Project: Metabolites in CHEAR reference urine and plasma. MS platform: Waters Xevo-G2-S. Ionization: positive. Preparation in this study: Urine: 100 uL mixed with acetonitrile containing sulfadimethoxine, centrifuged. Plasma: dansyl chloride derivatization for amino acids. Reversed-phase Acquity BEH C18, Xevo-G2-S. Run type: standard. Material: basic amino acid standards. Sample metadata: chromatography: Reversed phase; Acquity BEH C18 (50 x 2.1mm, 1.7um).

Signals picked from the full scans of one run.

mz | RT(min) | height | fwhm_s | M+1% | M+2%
105.957 | 7.51 | 7.5e2 | 7 | - | -
444.319 | 7.51 | 5.4e2 | 7 | - | -
197.096 | 7.51 | 4.9e2 | 4 | - | -
173.081 | 7.53 | 1.1e3 | 13 | - | -
364.355 | 7.53 | 1.0e3 | 8 | - | -
473.316 | 7.53 | 9.9e2 | 7 | - | -
109.522 | 7.53 | 8.0e2 | 48 | - | -
143.957 | 7.53 | 7.2e2 | 26 | - | -
578.362 | 7.53 | 5.2e2 | 10 | - | -
99.513 | 7.55 | 1.5e3 | 23 | - | -
1112.485 | 7.55 | 6.4e2 | 11 | - | -
275.028 | 7.55 | 5.8e2 | 9 | - | -
556.198 | 7.56 | 1.7e3 | 6 | - | -
158.095 | 7.56 | 1.1e3 | 7 | - | -
494.814 | 7.56 | 8.0e2 | 10 | - | -
192.047 | 7.56 | 7.7e2 | 16 | - | -
128.053 | 7.56 | 6.0e2 | 8 | - | -
358.203 | 7.56 | 6.0e2 | 16 | - | -
147.932 | 7.56 | 5.8e2 | 10 | - | -
146.063 | 7.56 | 5.6e2 | 14 | - | -
575.248 | 7.56 | 5.6e2 | 6 | - | -
290.023 | 7.56 | 5.1e2 | 8 | - | -
182.983 | 7.58 | 1.6e3 | 16 | - | -
217.106 | 7.58 | 1.3e3 | 8 | - | -
429.260 | 7.58 | 1.1e3 | 7 | - | -
245.145 | 7.58 | 1.0e3 | 7 | - | -
140.987 | 7.58 | 9.7e2 | 17 | - | -
296.022 | 7.58 | 9.5e2 | 11 | - | -
151.013 | 7.58 | 8.3e2 | 12 | - | -
285.912 | 7.58 | 7.4e2 | 9 | - | -
236.069 | 7.58 | 7.2e2 | 6 | - | -
90.527 | 7.58 | 6.0e2 | 11 | - | -
814.689 | 7.58 | 5.4e2 | 11 | - | -
513.994 | 7.60 | 1.1e3 | 6 | - | -
279.064 | 7.60 | 1.1e3 | 8 | - | -
254.068 | 7.60 | 9.7e2 | 10 | - | -
108.067 | 7.60 | 8.8e2 | 19 | - | -
443.308 | 7.60 | 5.8e2 | 7 | - | -
707.114 | 7.62 | 1.2e3 | 10 | - | -
190.046 | 7.62 | 1.2e3 | 14 | - | -
